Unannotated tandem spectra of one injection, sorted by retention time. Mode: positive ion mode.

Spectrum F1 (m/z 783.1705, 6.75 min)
105.043 [5.5%] 122.070 [7.2%] 124.061 [2.9%] 194.984 [4.9%] 284.997 [2.5%] 299.053 [3.6%] 300.049 [2.3%] 355.062 [10.2%] 356.061 [5.8%] 357.060 [5.8%] 360.021 [2.3%] 361.018 [2.7%] 495.268 [3.5%] 551.324 [3.8%] 607.388 [3.9%] 663.457 [3.5%] 781.200 [5.6%] 783.169 [100.0%]

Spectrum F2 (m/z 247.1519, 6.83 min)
107.033 [13.2%] 120.054 [8.5%] 124.061 [100.0%] 125.061 [5.7%] 148.064 [34.0%] 154.050 [4.6%] 165.092 [7.1%]

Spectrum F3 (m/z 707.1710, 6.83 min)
223.047 [8.6%] 225.031 [4.2%] 225.043 [4.7%] 284.997 [6.5%] 286.994 [4.7%] 299.051 [8.5%] 300.051 [6.2%] 301.048 [7.3%] 355.061 [13.9%] 356.061 [12.4%] 357.060 [19.9%] 358.059 [6.7%] 359.019 [7.0%] 360.021 [5.1%] 361.018 [8.5%] 373.090 [5.7%] 431.080 [5.4%] 707.170 [100.0%]

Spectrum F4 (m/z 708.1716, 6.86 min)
223.047 [4.5%] 224.047 [3.4%] 225.042 [3.7%] 284.997 [3.4%] 286.995 [3.4%] 299.051 [4.6%] 300.049 [4.2%] 301.047 [5.3%] 355.060 [5.3%] 356.061 [7.6%] 357.059 [11.4%] 358.059 [8.3%] 359.019 [3.0%] 360.020 [3.2%] 361.018 [5.7%] 362.018 [3.5%] 431.080 [2.8%] 708.171 [100.0%]

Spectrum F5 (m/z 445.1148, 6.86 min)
73.014 [30.5%] 91.027 [10.9%] 147.042 [31.5%] 149.022 [80.9%] 167.034 [74.2%] 168.036 [8.5%] 207.014 [17.5%] 225.026 [74.7%] 226.028 [15.8%] 299.050 [12.7%] 324.976 [19.9%] 341.007 [34.6%] 342.009 [8.8%] 342.989 [29.7%] 343.990 [10.3%] 359.020 [100.0%] 360.020 [42.6%] 361.018 [16.5%]

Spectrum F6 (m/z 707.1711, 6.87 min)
223.047 [8.7%] 224.048 [3.9%] 225.039 [5.1%] 284.997 [6.2%] 286.995 [5.1%] 299.051 [9.7%] 300.051 [5.6%] 301.048 [7.4%] 355.061 [13.5%] 356.062 [11.9%] 357.059 [18.7%] 358.059 [5.1%] 359.021 [6.7%] 360.021 [5.1%] 361.018 [8.0%] 373.091 [4.0%] 431.082 [4.4%] 707.170 [100.0%]

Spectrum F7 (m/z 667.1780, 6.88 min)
73.014 [11.1%] 149.022 [19.6%] 167.034 [20.8%] 221.068 [11.0%] 225.026 [26.9%] 239.079 [26.9%] 284.997 [21.3%] 299.049 [18.4%] 341.008 [31.9%] 342.008 [11.3%] 355.060 [26.8%] 359.019 [100.0%] 360.020 [34.8%] 361.018 [19.2%] 429.083 [20.6%] 495.263 [14.4%] 496.265 [16.8%] 552.330 [10.9%]

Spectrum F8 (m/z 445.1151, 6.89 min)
73.014 [27.9%] 91.027 [11.0%] 147.042 [29.2%] 149.021 [58.3%] 150.022 [10.6%] 167.034 [59.2%] 207.015 [15.8%] 223.048 [9.3%] 225.026 [66.4%] 226.027 [16.8%] 299.049 [11.2%] 324.975 [16.8%] 341.008 [42.2%] 342.009 [11.7%] 342.989 [27.2%] 359.019 [100.0%] 360.020 [35.3%] 361.017 [23.5%]

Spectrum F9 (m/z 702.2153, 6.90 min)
223.047 [41.1%] 224.048 [9.2%] 225.027 [18.9%] 266.986 [10.6%] 281.038 [15.3%] 284.998 [32.3%] 299.050 [48.2%] 300.051 [13.0%] 341.009 [15.1%] 355.061 [100.0%] 356.062 [37.4%] 357.060 [20.2%] 359.020 [44.8%] 360.020 [14.2%] 371.093 [22.0%] 372.094 [8.9%] 429.083 [20.4%] 430.084 [9.9%]

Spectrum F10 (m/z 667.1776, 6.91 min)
73.014 [11.2%] 149.022 [22.3%] 167.034 [21.8%] 221.067 [11.9%] 225.027 [27.8%] 239.079 [27.5%] 284.997 [21.7%] 299.050 [18.9%] 341.008 [30.8%] 342.009 [11.9%] 355.061 [27.4%] 356.061 [9.9%] 359.020 [100.0%] 360.020 [33.9%] 361.018 [19.5%] 429.083 [20.3%] 495.263 [9.7%] 496.265 [10.7%]

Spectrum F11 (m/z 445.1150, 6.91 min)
73.014 [28.9%] 91.027 [11.5%] 147.042 [22.7%] 149.022 [67.8%] 167.034 [61.9%] 168.035 [10.6%] 207.015 [13.6%] 225.027 [70.5%] 226.027 [13.9%] 299.050 [13.7%] 324.976 [18.2%] 341.008 [38.8%] 342.009 [12.8%] 342.989 [28.6%] 343.989 [10.0%] 359.020 [100.0%] 360.020 [31.2%] 361.017 [23.0%]

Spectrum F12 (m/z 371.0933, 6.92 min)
73.014 [20.9%] 91.027 [6.3%] 149.022 [11.8%] 167.034 [11.5%] 225.026 [6.9%] 250.953 [6.6%] 266.985 [37.7%] 267.986 [10.2%] 268.964 [29.6%] 269.965 [7.4%] 281.039 [12.4%] 283.018 [16.7%] 284.997 [100.0%] 285.997 [19.8%] 286.995 [13.8%] 299.050 [42.3%] 300.050 [7.7%] 303.010 [6.2%]

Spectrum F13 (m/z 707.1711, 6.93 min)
223.047 [9.4%] 224.048 [4.0%] 225.032 [4.1%] 284.997 [6.7%] 286.995 [5.2%] 299.051 [9.8%] 300.051 [6.1%] 301.048 [7.5%] 355.061 [13.9%] 356.062 [12.2%] 357.059 [19.2%] 358.059 [5.4%] 359.020 [6.6%] 360.020 [4.8%] 361.018 [8.3%] 373.090 [4.4%] 431.081 [4.8%] 707.170 [100.0%]

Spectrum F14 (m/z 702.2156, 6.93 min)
223.047 [42.8%] 224.048 [9.2%] 225.027 [18.8%] 266.985 [10.0%] 281.038 [14.8%] 284.997 [30.7%] 297.070 [9.1%] 299.050 [48.9%] 300.051 [13.6%] 341.008 [16.0%] 355.061 [100.0%] 356.062 [37.3%] 357.059 [19.8%] 359.020 [44.7%] 360.020 [14.4%] 371.093 [22.4%] 429.083 [21.3%] 430.083 [9.5%]

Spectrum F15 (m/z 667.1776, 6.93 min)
73.014 [11.5%] 149.022 [20.3%] 167.034 [18.9%] 221.068 [11.3%] 225.027 [27.9%] 239.080 [25.6%] 284.997 [20.6%] 299.050 [17.6%] 341.008 [32.4%] 342.008 [12.2%] 355.061 [26.7%] 356.061 [9.7%] 359.020 [100.0%] 360.020 [34.2%] 361.018 [18.2%] 429.083 [20.3%] 495.262 [12.0%] 496.266 [13.9%]

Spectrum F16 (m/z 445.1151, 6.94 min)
73.014 [31.9%] 91.026 [11.4%] 147.042 [22.1%] 149.022 [70.2%] 167.034 [61.8%] 168.035 [9.8%] 207.014 [13.6%] 225.027 [69.5%] 226.027 [18.3%] 284.997 [9.3%] 299.051 [9.9%] 324.976 [21.8%] 341.008 [48.2%] 342.008 [12.2%] 342.990 [30.5%] 359.020 [100.0%] 360.020 [32.4%] 361.018 [22.2%]

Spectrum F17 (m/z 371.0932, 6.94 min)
73.014 [17.2%] 91.027 [12.7%] 149.021 [8.4%] 167.033 [9.7%] 225.026 [9.7%] 250.954 [6.4%] 266.986 [46.9%] 267.986 [10.1%] 268.964 [26.8%] 281.039 [16.2%] 283.018 [11.3%] 284.997 [100.0%] 285.999 [19.3%] 286.996 [10.1%] 299.050 [38.7%] 300.048 [10.5%] 301.048 [7.6%] 303.009 [9.6%]

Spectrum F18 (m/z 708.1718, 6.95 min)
223.047 [6.0%] 224.048 [3.4%] 225.042 [4.5%] 284.998 [4.6%] 286.996 [4.2%] 299.051 [6.0%] 300.052 [4.8%] 301.048 [6.5%] 302.048 [3.1%] 355.061 [5.8%] 356.062 [8.0%] 357.059 [12.5%] 358.060 [8.3%] 359.021 [3.6%] 360.022 [4.0%] 361.018 [6.3%] 362.019 [3.9%] 708.172 [100.0%]

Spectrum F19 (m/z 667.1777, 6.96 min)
149.022 [19.8%] 167.034 [24.8%] 225.026 [29.4%] 239.080 [30.1%] 284.998 [23.3%] 299.050 [18.2%] 341.008 [30.8%] 355.060 [28.0%] 359.020 [100.0%] 360.020 [32.9%] 361.017 [19.8%] 429.083 [17.3%] 439.199 [18.8%] 495.263 [38.4%] 496.266 [45.6%] 551.326 [15.3%] 552.330 [25.8%] 608.394 [16.0%]

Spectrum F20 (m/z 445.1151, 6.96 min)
73.014 [26.4%] 91.027 [13.2%] 147.042 [14.4%] 149.021 [71.5%] 167.034 [79.8%] 207.014 [17.7%] 223.047 [21.8%] 225.026 [76.5%] 226.026 [18.9%] 284.998 [11.3%] 299.051 [10.6%] 324.976 [16.6%] 341.009 [37.1%] 342.988 [24.2%] 343.988 [11.3%] 359.021 [100.0%] 360.019 [32.3%] 361.015 [14.3%]

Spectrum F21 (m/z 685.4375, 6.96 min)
149.022 [2.4%] 167.034 [3.4%] 223.047 [7.0%] 225.027 [5.5%] 239.079 [2.1%] 284.998 [7.2%] 285.998 [2.3%] 299.050 [7.4%] 341.007 [3.4%] 355.061 [19.0%] 356.062 [6.9%] 357.060 [3.9%] 359.020 [14.3%] 360.020 [4.6%] 361.018 [2.8%] 371.092 [3.8%] 429.082 [5.6%] 685.437 [100.0%]

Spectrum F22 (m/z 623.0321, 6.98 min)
287.934 [4.5%] 289.931 [5.5%] 291.927 [4.7%] 331.944 [11.1%] 351.951 [7.7%] 353.948 [4.1%] 393.963 [19.8%] 413.971 [14.4%] 415.967 [12.6%] 455.982 [17.9%] 457.978 [5.3%] 475.990 [21.1%] 477.985 [34.6%] 540.004 [98.6%] 541.006 [9.9%] 558.014 [31.7%] 623.031 [100.0%]

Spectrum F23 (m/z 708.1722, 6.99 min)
224.048 [4.4%] 286.993 [4.7%] 299.051 [5.5%] 301.049 [6.0%] 355.062 [4.4%] 356.062 [6.7%] 357.059 [11.2%] 358.059 [10.0%] 361.022 [5.3%] 362.019 [4.4%] 495.264 [14.4%] 496.267 [6.5%] 551.326 [14.6%] 552.328 [6.1%] 607.391 [14.0%] 608.390 [7.3%] 663.454 [11.5%] 708.171 [100.0%]

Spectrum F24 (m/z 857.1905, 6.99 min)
223.048 [8.9%] 224.048 [2.5%] 225.043 [3.1%] 299.052 [7.7%] 300.051 [3.1%] 301.047 [3.7%] 355.061 [11.2%] 356.063 [7.4%] 357.059 [6.5%] 359.019 [3.8%] 360.020 [2.3%] 361.018 [2.4%] 372.094 [2.5%] 373.087 [2.5%] 429.083 [3.4%] 430.083 [2.7%] 431.080 [5.2%] 857.189 [100.0%]

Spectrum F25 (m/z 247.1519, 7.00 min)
83.028 [4.2%] 107.033 [5.9%] 120.054 [10.5%] 124.061 [100.0%] 148.064 [29.8%] 165.092 [8.8%]

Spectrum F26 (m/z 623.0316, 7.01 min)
269.923 [4.8%] 289.930 [6.7%] 291.926 [4.7%] 329.948 [4.5%] 331.945 [12.5%] 351.952 [9.7%] 393.962 [21.4%] 395.959 [5.0%] 413.970 [13.0%] 415.966 [14.6%] 455.982 [20.9%] 457.979 [5.2%] 475.989 [21.8%] 477.985 [38.7%] 540.004 [98.7%] 541.008 [9.6%] 558.015 [32.8%] 623.031 [100.0%]

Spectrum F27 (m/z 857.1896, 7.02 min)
223.046 [6.2%] 224.049 [1.9%] 225.032 [1.9%] 281.042 [1.9%] 299.050 [5.2%] 300.050 [3.5%] 301.047 [3.3%] 355.061 [13.9%] 356.062 [9.1%] 357.060 [9.3%] 359.020 [3.2%] 360.022 [2.6%] 371.092 [2.1%] 373.092 [2.3%] 429.081 [3.0%] 430.081 [3.6%] 431.084 [3.3%] 857.189 [100.0%]

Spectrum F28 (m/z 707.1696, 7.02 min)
223.048 [10.7%] 225.030 [6.2%] 284.997 [7.3%] 286.996 [6.5%] 299.051 [12.8%] 301.048 [8.0%] 355.062 [21.6%] 356.061 [14.8%] 357.060 [21.0%] 358.061 [7.4%] 359.018 [8.2%] 361.018 [10.8%] 495.262 [21.5%] 551.327 [22.9%] 607.390 [20.9%] 608.394 [8.1%] 663.452 [11.4%] 707.171 [100.0%]

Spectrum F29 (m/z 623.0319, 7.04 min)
269.924 [4.4%] 289.930 [5.4%] 290.916 [4.6%] 331.944 [10.6%] 351.951 [6.9%] 353.945 [5.1%] 393.963 [19.8%] 395.961 [4.4%] 413.971 [12.2%] 415.967 [14.2%] 455.983 [16.7%] 457.979 [6.3%] 475.989 [22.0%] 477.985 [34.8%] 540.003 [98.5%] 541.007 [9.3%] 558.014 [31.1%] 623.031 [100.0%]

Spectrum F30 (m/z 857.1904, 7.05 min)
223.046 [6.5%] 225.027 [3.0%] 284.996 [3.1%] 299.050 [5.9%] 300.048 [3.1%] 301.048 [3.1%] 355.061 [15.6%] 356.061 [10.8%] 357.060 [9.7%] 358.057 [3.1%] 359.017 [3.4%] 360.019 [3.2%] 361.018 [2.7%] 429.082 [3.1%] 430.080 [2.6%] 431.077 [5.7%] 855.211 [3.6%] 857.190 [100.0%]

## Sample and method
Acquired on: impact HD
Study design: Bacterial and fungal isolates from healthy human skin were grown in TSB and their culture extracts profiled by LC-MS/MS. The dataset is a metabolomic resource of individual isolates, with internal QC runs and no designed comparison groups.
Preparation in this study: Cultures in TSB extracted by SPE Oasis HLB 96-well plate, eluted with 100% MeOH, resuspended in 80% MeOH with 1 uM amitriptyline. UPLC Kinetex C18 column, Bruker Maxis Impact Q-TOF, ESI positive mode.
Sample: run type: pooled QC
Data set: Human Skin Microbiome Isolates
